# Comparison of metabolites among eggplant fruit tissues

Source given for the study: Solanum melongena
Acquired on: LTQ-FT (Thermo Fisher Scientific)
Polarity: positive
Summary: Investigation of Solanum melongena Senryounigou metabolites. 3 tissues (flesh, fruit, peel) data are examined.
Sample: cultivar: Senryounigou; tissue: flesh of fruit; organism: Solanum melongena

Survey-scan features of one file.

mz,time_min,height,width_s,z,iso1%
236.184,11.66,1.1e3,23,-,-
609.242,11.66,1.0e3,228,-,-
377.041,11.71,8.0e2,109,-,-
810.897,11.75,9.9e2,31,-,-
1139.740,11.75,6.0e2,11,-,-
1118.774,11.80,1.2e3,147,-,-
1139.703,11.80,8.4e2,67,1,66
609.229,11.84,1.1e3,429,-,-
324.207,11.84,1.0e3,74,-,-
538.128,11.84,6.1e2,14,-,-
1140.616,11.84,5.3e2,137,-,-
1146.758,11.89,3.0e3,67,-,-
610.299,11.89,7.7e2,173,-,-
268.104,11.94,2.3e3,9,-,-
1101.745,11.94,1.8e3,372,1,81
810.461,11.94,1.5e3,463,1,49
811.330,11.94,4.9e2,71,-,-
1232.797,11.99,2.4e3,14,1,67
173.129,11.99,1.9e3,20,-,-
1101.783,11.99,1.8e3,450,1,60
522.380,11.99,1.4e3,14,-,-
1101.576,11.99,1.2e3,58,-,-
381.036,12.04,1.0e3,54,-,-
392.289,12.04,7.1e2,38,-,-
1118.856,12.04,5.1e2,45,-,-
810.441,12.09,1.8e3,639,-,-
1120.732,12.09,1.8e3,171,-,-
540.614,12.09,1.4e3,18,-,-
266.232,12.09,7.3e2,80,-,-
405.208,12.09,5.3e2,39,-,-
377.033,12.09,3.8e2,20,-,-
552.356,12.14,8.9e2,27,-,-
376.019,12.19,1.0e3,21,-,-
391.274,12.19,8.0e2,159,-,-
378.029,12.19,7.1e2,103,-,-
609.332,12.29,2.9e2,21,-,-
551.352,12.34,2.8e3,115,2,61
1142.661,12.34,6.6e2,42,-,-
551.372,12.34,4.9e2,15,-,-
609.215,12.34,3.8e2,42,-,-
1123.739,12.34,3.0e2,18,-,-
286.092,12.39,1.5e3,15,-,-
391.296,12.39,5.6e2,42,-,-
551.832,12.39,4.4e2,30,-,-
811.874,12.39,4.0e2,24,-,-
436.343,12.44,1.0e3,48,-,-
378.050,12.49,6.9e2,81,-,-
1102.579,12.49,5.8e2,56,-,-
626.280,12.49,5.6e2,21,-,-
1119.778,12.54,9.4e2,128,-,-
610.234,12.54,6.2e2,86,-,-
610.271,12.54,5.4e2,36,-,-
392.290,12.59,4.5e2,24,-,-
1123.597,12.64,4.1e2,42,-,-
810.983,12.64,4.0e2,15,-,-
376.019,12.69,1.0e3,21,-,-
370.113,12.69,9.8e2,12,-,-
235.176,12.69,8.6e2,51,-,-
1148.764,12.69,6.9e2,45,-,-
198.186,12.69,6.5e2,39,-,-
625.249,12.69,4.8e2,33,-,-
189.015,12.69,4.6e2,48,-,-
379.030,12.69,3.4e2,39,-,-
377.045,12.74,5.5e2,30,-,-
1118.554,12.74,4.4e2,72,-,-
611.288,12.79,7.3e2,51,-,-
405.203,12.79,6.0e2,24,-,-
470.359,12.84,6.3e2,24,-,-
377.032,12.84,4.0e2,24,-,-
541.281,12.89,1.4e3,48,-,-
405.448,12.89,7.4e2,48,-,-
810.873,12.94,1.8e3,642,-,-
1118.773,12.94,1.1e3,45,-,-
376.019,12.94,1.1e3,39,-,-
236.184,12.94,1.1e3,60,-,-
1118.636,12.94,9.3e2,246,-,-
1140.702,12.94,6.5e2,39,-,-
551.341,12.94,4.4e2,45,-,-
391.277,12.94,4.1e2,18,-,-
469.354,12.99,1.6e3,138,-,-
1104.710,12.99,8.0e2,84,-,-
608.272,12.99,5.9e2,18,-,-
551.854,13.04,1.6e3,90,-,-
812.418,13.04,6.4e2,30,-,-
612.209,13.04,6.4e2,35,-,-
188.018,13.04,5.8e2,55,-,-
541.283,13.04,5.4e2,36,-,-
235.186,13.04,5.2e2,62,-,-
1118.690,13.09,1.6e3,148,-,-
304.641,13.09,9.0e2,214,-,-
304.627,13.09,4.1e2,30,-,-
249.206,13.13,1.2e3,39,-,-
607.264,13.13,5.8e2,29,-,-
1119.557,13.13,3.4e2,36,-,-
810.394,13.18,1.3e3,91,-,-
422.144,13.18,1.2e3,21,-,-
378.016,13.18,1.2e3,59,-,-
198.185,13.18,6.8e2,81,-,-
1103.675,13.18,5.1e2,27,-,-
309.998,13.24,5.4e2,38,-,-
